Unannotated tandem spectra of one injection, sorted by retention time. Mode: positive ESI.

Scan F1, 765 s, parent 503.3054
Very strong, > 50 %: 503.3076. Strong, 20–50 %: 365.1222 457.2991. Medium, 5–20 %: 119.9649 159.0084 182.9910 190.9169 221.2326 241.0830 252.8889 267.0527 287.1089 308.9638 319.0101 333.1134 341.2075 366.1225 366.1733 399.2505 437.2157 458.2991 501.3520.

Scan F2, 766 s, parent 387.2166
Very strong, > 50 %: 387.2169. Strong, 20–50 %: 341.2078 385.2705. Medium, 5–20 %: 103.0078 115.9700 124.9070 135.0592 140.0862 184.9913 208.2176 216.1430 283.1652 284.1614 287.0305 295.2101 299.1707 300.1233 319.0055 322.3019 342.2149 343.2092 362.0410.

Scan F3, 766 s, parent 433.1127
Very strong, > 50 %: 365.1238. Medium, 5–20 %: 107.0909 117.9674 119.0929 122.1430 135.0892 158.9715 177.0246 187.0519 207.1518 209.1423 222.9917 246.8827 264.9987 347.1089 349.0046 350.0527 365.0013 366.0427 366.1241 367.1272 430.3105.

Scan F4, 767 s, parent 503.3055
Very strong, > 50 %: 365.1208 503.3035. Strong, 20–50 %: 366.1262 457.2959. Medium, 5–20 %: 76.9824 89.0657 109.1061 132.9947 177.0240 201.0880 206.9945 218.0470 262.9509 309.1550 341.2122 357.8357 365.1861 367.1351 400.2863 437.2032 501.3522 501.4024.

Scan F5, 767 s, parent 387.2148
Very strong, > 50 %: 387.2188. Strong, 20–50 %: 341.2062. Medium, 5–20 %: 115.9718 141.0688 149.0266 151.0135 154.1395 169.0688 184.9908 200.0796 212.9859 216.9353 220.0118 241.1094 263.0793 283.1964 301.1774 324.1132 342.2108 375.0576 385.2326 385.2722.

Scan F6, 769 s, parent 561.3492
Very strong, > 50 %: 559.4042 561.3505. Strong, 20–50 %: 559.5399. Medium, 5–20 %: 90.9820 122.9836 141.0973 142.0316 163.1354 183.0709 222.9886 226.9663 242.2904 258.1214 281.2931 282.2865 289.0242 295.2046 365.1310 391.0880 425.0345 517.3441 559.6824.

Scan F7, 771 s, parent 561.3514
Very strong, > 50 %: 559.4030 559.5403 561.3477. Medium, 5–20 %: 90.9820 110.1196 140.9816 158.9700 194.9307 226.1270 240.9244 242.2964 282.2914 282.9825 310.3240 354.9916 365.1252 365.1640 433.2335 457.2965 515.3365 516.4307 559.6122.

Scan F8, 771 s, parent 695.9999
Very strong, > 50 %: 87.0484 365.1195 591.4013 656.0440. Strong, 20–50 %: 104.0169 117.0987 125.0424 157.1305 189.1355 190.9759 245.1610 366.1219 377.2633 466.8225 554.7349 573.3489 579.5460 581.6729 592.4139 611.7349 690.4935 692.4774.

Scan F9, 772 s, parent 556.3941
Very strong, > 50 %: 88.0498 117.0987 117.9645 218.0967 239.1628 365.1140 553.8613 553.8960. Strong, 20–50 %: 87.0461 90.9801 102.8967 115.0810 175.0088 204.0701 238.9599 242.8601 270.2964 285.0331 299.0735 327.2199 402.1216 553.3728.

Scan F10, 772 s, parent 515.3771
Very strong, > 50 %: 515.3764. Medium, 5–20 %: 133.0965 172.9818 174.0528 251.1646 256.7275 283.2905 287.1784 354.8295 365.1230 411.2944 415.8345 422.0234 445.0608 447.1981 463.2903 469.3327 469.3950 470.3404 506.2626 512.3597 513.3575.

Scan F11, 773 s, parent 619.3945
Very strong, > 50 %: 619.3907. Strong, 20–50 %: 573.3840 617.4235. Medium, 5–20 %: 163.0033 181.9510 243.9550 267.0509 290.0288 290.9471 301.1226 351.9668 365.1158 416.0048 416.9866 477.9986 515.3384 515.4603 540.0248 575.3998 581.4144 603.0389 617.5610.

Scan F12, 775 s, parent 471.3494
Very strong, > 50 %: 471.3506. Medium, 5–20 %: 101.0718 109.1040 115.9678 120.0994 133.1001 136.9625 145.9558 151.0504 172.1226 209.0530 215.9763 217.1348 335.2270 335.9919 355.9275 365.1111 393.0049 406.2222 407.9670 426.3430 468.0134.

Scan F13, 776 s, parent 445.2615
Very strong, > 50 %: 445.2611. Strong, 20–50 %: 399.2525. Medium, 5–20 %: 90.9821 125.0248 135.0175 161.0297 184.9723 188.9764 191.9614 214.1572 228.9174 237.0983 257.1579 263.2120 277.0218 281.0130 302.1897 308.9977 342.2265 399.0661 401.3210 443.3187.

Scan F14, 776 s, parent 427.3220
Very strong, > 50 %: 427.3228. Medium, 5–20 %: 90.9821 115.9747 117.9652 172.0106 175.1194 184.8642 189.0638 190.9025 246.0057 265.7597 288.1362 289.1157 338.9575 339.1076 344.9091 347.0056 351.0166 372.1995 385.7559 425.3089 425.3956.

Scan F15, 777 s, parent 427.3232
Very strong, > 50 %: 427.3226. Medium, 5–20 %: 177.8104 180.0815 190.9080 190.9794 199.0802 205.1965 212.0243 215.0717 217.0512 222.9917 242.2844 289.1461 341.2049 361.2345 381.2826 425.3792. Weak, ≤ 5 %: 164.1680 245.8903 294.9863 324.3466 425.3127.

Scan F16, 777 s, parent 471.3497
Very strong, > 50 %: 471.3513. Medium, 5–20 %: 117.9609 132.9924 153.0631 159.9418 162.9426 171.0056 272.3105 283.0432 283.2740 287.1248 305.0093 371.2720 429.0444 469.3308. Weak, ≤ 5 %: 120.0276 164.0916 293.3496 350.9943 429.0115 447.2741 457.7702.

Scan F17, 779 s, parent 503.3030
Very strong, > 50 %: 365.1224 503.3030. Medium, 5–20 %: 117.9629 208.8891 226.9632 235.9882 267.0540 284.1610 287.0267 305.1791 335.0413 341.2081 365.0443 366.1359 370.2456 399.2500 411.2922 411.3265 419.0594 437.2400 457.2947 457.3395.

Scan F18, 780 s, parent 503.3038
Very strong, > 50 %: 365.1208 503.3068. Strong, 20–50 %: 457.2965. Medium, 5–20 %: 144.0810 163.0385 200.0682 217.8673 232.0192 267.0536 321.7087 341.2234 347.1194 366.1207 369.0067 369.2320 371.8112 399.2562 413.2917 415.2252 445.3325 459.3014 501.3509.

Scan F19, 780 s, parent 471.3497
Very strong, > 50 %: 471.3501. Medium, 5–20 %: 115.9697 117.9662 130.1712 133.9912 198.9759 205.0336 225.1306 228.9980 232.9984 234.0982 241.0629 256.2876 260.9841 262.9888 267.0536 268.0454 304.9980 365.1346 366.2965 380.3194 433.0248.

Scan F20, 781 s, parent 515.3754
Very strong, > 50 %: 515.3756. Medium, 5–20 %: 115.9675 158.9798 162.0273 176.9071 177.0235 184.8934 213.0235 226.9568 257.2792 265.0302 269.0260 279.0185 307.2380 353.2542 365.1237 382.2409 445.2636 449.0193 456.0139 489.9611 490.3396.

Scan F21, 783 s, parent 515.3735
Very strong, > 50 %: 515.3777. Medium, 5–20 %: 93.0756 111.1207 115.9672 117.9657 119.9638 120.9653 160.9910 177.0283 186.0327 283.2690 287.0558 353.2455 365.1176 366.1357 399.7989 450.1984 462.2147 469.3367 512.5057 513.3722 513.4317.

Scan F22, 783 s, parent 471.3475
Very strong, > 50 %: 471.3474. Medium, 5–20 %: 115.9736 117.9646 133.9793 171.0437 172.9888 187.0019 195.0105 219.1273 234.9774 241.0067 267.0399 270.9754 275.0386 277.0765 302.1811 310.1747 334.4106 414.9938 421.3233 426.3820 427.2755.

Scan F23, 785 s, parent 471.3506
Very strong, > 50 %: 471.3489. Medium, 5–20 %: 164.0832 184.8958 212.9535 226.9715 251.7248 268.7745 271.1361 283.0586 283.1422 311.1351 312.9648 316.9975 329.1388 365.1118 397.3664 404.9915 424.2751 429.0013 434.0022 451.4399 468.5581.

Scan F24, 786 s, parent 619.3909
Very strong, > 50 %: 619.3931. Strong, 20–50 %: 365.1207 540.0246 617.4272. Medium, 5–20 %: 90.9798 163.0053 175.0397 184.8985 215.1116 269.9393 288.1147 305.0913 312.9472 354.9668 365.1516 410.0078 415.9871 424.0417 573.3900 575.4120 588.4030 594.9019.

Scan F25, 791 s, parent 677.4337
Very strong, > 50 %: 677.4319. Medium, 5–20 %: 119.9636 158.9716 222.9901 261.0023 273.2180 283.9884 365.1194 366.1430 379.1672 415.0653 428.9960 509.4581 511.1903 519.3187 611.4021 631.4298 632.9768 640.9241 652.4656 654.9765 675.4633.

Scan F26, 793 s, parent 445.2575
Very strong, > 50 %: 445.2570. Strong, 20–50 %: 399.2496. Medium, 5–20 %: 95.0902 99.0841 144.0847 147.0010 158.9611 176.9745 177.0486 183.0665 184.9866 196.0659 221.2561 238.9884 263.0094 279.0135 283.1740 341.2015 353.2348 365.1099 400.2471 443.2543.

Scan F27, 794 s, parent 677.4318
Very strong, > 50 %: 677.4319. Strong, 20–50 %: 675.4698. Medium, 5–20 %: 115.9667 158.9686 168.9899 182.2309 281.3104 300.9783 337.1229 351.1583 366.9561 374.2004 452.9676 491.0273 511.1711 573.3694 613.3827 631.4250 632.4147 635.8790 640.4340 640.9271.

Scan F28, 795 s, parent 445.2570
Very strong, > 50 %: 445.2566. Strong, 20–50 %: 399.2473. Medium, 5–20 %: 101.0769 107.9701 115.9689 119.9611 123.0442 137.0636 141.9972 176.9858 201.9835 202.9905 212.9843 279.0106 283.1608 341.2083 361.1604 365.1192 400.2477 443.1799 443.2776 443.3120.

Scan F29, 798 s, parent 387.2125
Very strong, > 50 %: 387.2106. Strong, 20–50 %: 341.2070 343.2173 385.2696. Medium, 5–20 %: 90.9794 115.9647 122.1090 140.9782 145.9090 181.9576 200.0699 200.0924 222.9851 252.9712 277.9666 295.1878 321.2044 329.8231 331.2254 342.2076 344.3895 385.3271.

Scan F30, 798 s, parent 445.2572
Very strong, > 50 %: 445.2585. Strong, 20–50 %: 399.2462. Medium, 5–20 %: 135.0026 135.9814 149.0305 160.9805 176.9758 185.0302 188.9760 191.0795 197.1311 216.0710 218.9825 222.9958 225.0399 237.0994 279.0121 307.1597 318.1157 341.2065 405.9547 442.2979.

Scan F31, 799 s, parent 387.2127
Very strong, > 50 %: 387.2110. Strong, 20–50 %: 341.2047 385.2673. Medium, 5–20 %: 66.0143 87.9780 114.0139 115.9721 133.9786 241.1152 251.8368 255.2015 283.1557 287.1621 295.2051 299.0189 299.1083 319.0126 319.0872 323.9601 331.1703 339.2394 342.2069.

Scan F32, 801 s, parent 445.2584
Very strong, > 50 %: 445.2597. Strong, 20–50 %: 399.2489. Medium, 5–20 %: 119.9591 172.9857 218.9892 223.0256 242.9823 247.9564 279.0133 281.0078 286.0422 309.1664 311.2007 341.2051 344.9949 353.2438 363.0071 381.0933 385.1557 399.1265 443.2577 443.3523.

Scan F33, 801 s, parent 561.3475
Very strong, > 50 %: 559.3990 561.3471. Strong, 20–50 %: 222.9803 516.3456 559.5391. Medium, 5–20 %: 87.0521 115.9691 167.0962 177.0252 190.9806 213.1153 221.0231 233.0245 322.8206 365.1284 397.0005 457.2920 469.3485 478.9846 482.4366 515.3357 542.2770.

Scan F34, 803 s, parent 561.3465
Very strong, > 50 %: 559.3987 561.3447. Strong, 20–50 %: 559.5392. Medium, 5–20 %: 149.0619 152.9756 160.9954 172.9933 183.0774 200.9931 218.0801 222.9807 282.9736 283.1174 286.9907 299.1517 308.9633 365.1180 401.2456 433.3501 515.3337 516.3399 541.6997.

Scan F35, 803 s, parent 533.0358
Very strong, > 50 %: 365.1176. Strong, 20–50 %: 366.1190 531.3364. Medium, 5–20 %: 117.9641 163.0070 232.0632 365.1694 365.2105 368.9928 416.2081 530.3589 530.8715 531.4276. Weak, ≤ 5 %: 219.9719 226.0160 229.0206 263.0129 277.0954 300.9993 305.1075 365.4347 415.0003.

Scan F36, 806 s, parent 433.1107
Very strong, > 50 %: 365.1207. Medium, 5–20 %: 115.9693 167.1041 177.0189 185.0441 210.1080 267.0510 350.9771 366.1244 367.1277 430.3024. Weak, ≤ 5 %: 108.0924 119.0937 131.9801 161.9736 175.0049 203.0592 228.1316 240.9633 348.7461 363.0645 431.2557.

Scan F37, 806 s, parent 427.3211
Very strong, > 50 %: 427.3194. Medium, 5–20 %: 133.1131 166.0060 169.0138 189.0244 191.0853 201.0303 219.0712 277.7683 285.0046 315.2084 319.1951 326.0796 343.9550 345.9488 373.1758 379.9150 381.3049 385.2265 394.7189 425.3109 425.5036.

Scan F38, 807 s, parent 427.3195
Very strong, > 50 %: 427.3201. Medium, 5–20 %: 102.1313 117.9654 132.9961 134.1015 135.9771 142.9873 164.0473 174.1463 204.8820 215.0791 286.1469 345.9266 357.7882 363.0266 365.1090 387.2620. Weak, ≤ 5 %: 161.0817 242.0910 248.9313 256.2740 263.0104.

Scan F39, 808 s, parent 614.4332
Very strong, > 50 %: 611.4183 611.9062 612.4124. Strong, 20–50 %: 87.0479 131.0386 157.1273 177.1260 203.1386 222.9843 299.0787 300.1523 309.1075 315.2331 339.1091 365.1212 366.1316 378.2622 431.1113 479.0462 533.0357 582.3964 612.9224.

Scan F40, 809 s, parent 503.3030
Very strong, > 50 %: 365.1229 503.3026. Strong, 20–50 %: 457.3011. Medium, 5–20 %: 101.0772 115.9711 117.0401 122.0741 133.9838 135.9771 139.0778 233.0492 267.0534 327.8267 343.1997 365.0269 366.1232 399.2821 405.1309 439.6814 454.8924 463.0055 501.3497.

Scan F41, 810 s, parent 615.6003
Very strong, > 50 %: 615.6031. Medium, 5–20 %: 87.0455 241.2320 259.0759 296.0883 365.1158 594.9272 611.9141 612.9078. Weak, ≤ 5 %: 116.0549 118.9750 137.8634 190.8986 197.0199 267.0528 371.2544 502.9865 567.5885 569.9686 582.3890 594.4296 613.4050.

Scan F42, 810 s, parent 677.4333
Very strong, > 50 %: 677.4325. Medium, 5–20 %: 99.0825 177.9764 223.0468 225.0315 236.2498 245.9886 308.8979 351.1300 354.9999 425.0651 471.1471 514.9792 529.0640 554.9712 573.3793 631.4235 632.4324 641.4232 653.0047 655.9595 675.4686.

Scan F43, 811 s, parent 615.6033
Very strong, > 50 %: 615.6019. Medium, 5–20 %: 133.9785 145.0929 163.0226 365.1186 573.3856. Weak, ≤ 5 %: 117.9795 175.1418 203.1355 247.0058 255.1103 354.0898 359.4217 375.0211 413.0353 449.0636 513.0676 595.4288 596.4285 612.4199 613.4239 613.7489.

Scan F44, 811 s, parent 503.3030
Very strong, > 50 %: 365.1216 503.3031. Strong, 20–50 %: 457.2914 458.2957. Medium, 5–20 %: 86.8927 89.0519 91.9854 110.1210 115.9627 117.9652 159.0894 207.0273 207.0702 331.8411 366.1195 391.6871 399.2431 443.3614 457.4309 459.3078 463.0476 501.0261.

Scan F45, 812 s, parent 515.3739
Very strong, > 50 %: 515.3752. Strong, 20–50 %: 365.1190. Medium, 5–20 %: 86.1071 126.9812 147.0114 176.9834 177.0681 177.1210 197.0452 264.9585 267.0628 305.0912 306.0990 312.1387 379.0945 379.2145 427.2693 429.9817 430.9881 455.9832 469.3318 470.3337.

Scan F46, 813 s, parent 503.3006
Very strong, > 50 %: 365.1213 503.3016. Strong, 20–50 %: 366.1291 457.2952. Medium, 5–20 %: 113.9933 144.0234 149.0262 151.0864 156.0206 257.1535 267.0498 284.9816 367.1351 377.2080 387.2195 398.9966 400.2644 411.9824 416.2748 437.1994 458.3090 501.3474.

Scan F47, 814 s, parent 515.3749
Very strong, > 50 %: 515.3787. Strong, 20–50 %: 365.1200. Medium, 5–20 %: 101.0717 116.9761 117.9620 147.0095 162.9093 184.8909 190.9095 254.9848 283.2936 285.2880 285.8423 286.0339 306.9945 414.2708 426.2072 449.0999 449.8459 469.3366 470.3395 512.1928.

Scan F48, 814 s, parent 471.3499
Very strong, > 50 %: 471.3480. Medium, 5–20 %: 96.0472 115.9720 117.9651 119.0905 139.1182 148.9709 158.9449 207.0158 303.9994 348.1948 361.9837 385.3025 386.9979 401.1571 405.2208 406.3541 418.4205 425.3580 457.0042 469.3386 469.3716.

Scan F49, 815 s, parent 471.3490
Very strong, > 50 %: 471.3489. Medium, 5–20 %: 109.0685 115.9698 124.0971 127.0040 132.9967 167.0406 202.0811 203.0686 217.0964 249.0108 287.0972 303.1091 325.0014 369.2438 377.9623 387.0016 404.9605 409.9967 425.9977 469.3505 469.4288.

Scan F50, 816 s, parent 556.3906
Very strong, > 50 %: 87.0475 115.9712 365.1209 553.8749. Strong, 20–50 %: 84.8886 133.0884 134.1018 178.9890 192.1208 270.8291 311.3007 315.2168 320.0175 329.0097 352.2461 387.1307 415.2383 448.0345 507.3808 510.2238 553.3445 554.8751.

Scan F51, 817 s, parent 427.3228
Very strong, > 50 %: 427.3229. Medium, 5–20 %: 133.9850 163.0826 191.0211 213.0276 241.1229 247.0363 253.1732 258.9438 289.0826 299.2327 341.2021 367.1931 387.9739. Weak, ≤ 5 %: 115.9682 117.9634 218.1385 228.0976 355.8837 359.2143 360.2248 409.8095.

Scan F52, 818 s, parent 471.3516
Very strong, > 50 %: 471.3535. Medium, 5–20 %: 125.0296 132.9928 134.9856 172.1232 199.9372 213.0218 219.9421 263.9712 298.1573 304.9928 323.0883 336.9922 365.1245 379.3335 386.9995 425.2901 426.1433 427.3406 429.0496 469.2286 469.4095.

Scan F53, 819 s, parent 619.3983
Very strong, > 50 %: 619.3952. Strong, 20–50 %: 365.1188 616.6120 617.4346 617.6163. Medium, 5–20 %: 90.9845 101.0744 117.0564 117.9637 121.8472 133.9762 238.9614 280.3354 383.1580 438.1413 484.9659 485.3030 535.3716 540.0381 553.8869 573.3870 616.5031.

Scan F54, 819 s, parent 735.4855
Very strong, > 50 %: 735.4880. Strong, 20–50 %: 365.1221. Medium, 5–20 %: 90.9826 151.1613 181.9736 206.1241 273.0407 284.1964 284.8335 345.1916 389.6920 474.3425 485.0271 491.3787 497.0489 566.9842 567.0742 631.4202 695.3860 698.9869 733.5171 733.5894.

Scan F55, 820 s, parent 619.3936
Very strong, > 50 %: 619.3953. Strong, 20–50 %: 365.1177 573.3889 616.6130. Medium, 5–20 %: 115.9734 143.1288 165.0994 208.9703 284.9836 309.0683 351.7553 353.9997 366.1348 373.2558 450.5184 473.2948 528.9861 540.0295 577.0336 615.6034 617.4319 617.6124.

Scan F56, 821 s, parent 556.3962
Very strong, > 50 %: 89.0659 115.9724 117.9630 133.0941 133.9781 177.0297 178.1291 184.9890 185.8959 229.2279 337.0140 359.2330 365.1233 366.1348 423.0054 487.3269 515.3716 553.2725. Strong, 20–50 %: 87.0493 208.9243 283.1671 553.8666.

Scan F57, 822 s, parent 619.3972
Very strong, > 50 %: 619.3945. Strong, 20–50 %: 617.4249. Medium, 5–20 %: 134.9853 140.9700 148.9881 150.9357 177.0187 209.1308 226.9875 231.0157 243.0463 287.0070 359.2285 365.1282 400.9588 492.1124 540.0410 568.5919 573.3874 579.0063 616.6103 617.6133.

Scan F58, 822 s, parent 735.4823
Very strong, > 50 %: 735.4834. Medium, 5–20 %: 87.0472 90.9821 124.0974 172.9375 365.1296 366.1226 389.0977 397.0474 398.0066 398.1454 405.0094 406.9642 500.9854 597.0304 603.0005 668.0605 669.4553 695.0103 720.2931 733.5078 733.9357.

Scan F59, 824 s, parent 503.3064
Very strong, > 50 %: 365.1208 503.3053. Strong, 20–50 %: 457.2983. Medium, 5–20 %: 89.9194 177.0167 183.0306 203.0745 205.0511 257.0908 267.0623 311.1959 343.1868 362.9908 366.1272 367.1190 375.3893 387.2251 399.2628 426.8480 458.3009 461.0679 501.3565.

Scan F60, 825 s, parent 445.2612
Very strong, > 50 %: 399.2542 445.2594. Strong, 20–50 %: 341.2097 400.2625. Medium, 5–20 %: 119.9599 163.9768 167.0767 168.8829 170.9664 232.9805 237.0092 279.0114 283.1497 284.1609 316.2096 335.1503 338.9790 357.1886 399.0774 401.2766 404.9807 443.3159.

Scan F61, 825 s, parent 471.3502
Very strong, > 50 %: 471.3478. Medium, 5–20 %: 85.1049 115.9688 117.9661 137.9483 193.0728 225.1548 229.2330 244.1753 251.0038 273.0421 302.9846 328.1919 339.1986 365.1146 399.1886 408.2639 427.2790 427.3325 429.3197 451.3736 469.4075.

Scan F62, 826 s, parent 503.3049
Very strong, > 50 %: 365.1210 503.3039. Medium, 5–20 %: 101.0317 168.0829 179.0396 250.9851 252.9698 255.1149 264.9982 284.8416 289.1727 338.1377 340.0229 366.1247 400.8267 400.9859 443.8157 445.8115 449.0368 457.2972 458.3022 488.3481.

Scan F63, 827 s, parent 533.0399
Very strong, > 50 %: 365.1208. Medium, 5–20 %: 142.9998 145.0731 366.1241 531.3376. Weak, ≤ 5 %: 119.0883 143.1115 161.9692 269.0164 275.2110 279.0131 285.0395 299.0594 355.0538 365.2147 382.9995 475.5781 530.3618 530.4171 530.5121 531.2653 531.3757.

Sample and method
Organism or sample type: Homo sapiens
Instrument: maXis
Study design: Human breast milk was extracted with different solvents (methanol and ethanol at 50% and 80%) to compare extraction efficiency. Samples were analysed by C18 reversed-phase UHPLC-MS/MS in positive mode.
Preparation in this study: Breast milk extracted with methanol or ethanol at 50% or 80%; C18 RP-UHPLC on Bruker maXis Impact, positive-mode LC-MS/MS.
Method: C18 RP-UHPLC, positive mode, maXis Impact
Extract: 50% methanol
Material: breast milk
Project: Breast Milk metabolomics - Solvent Screen - take 2
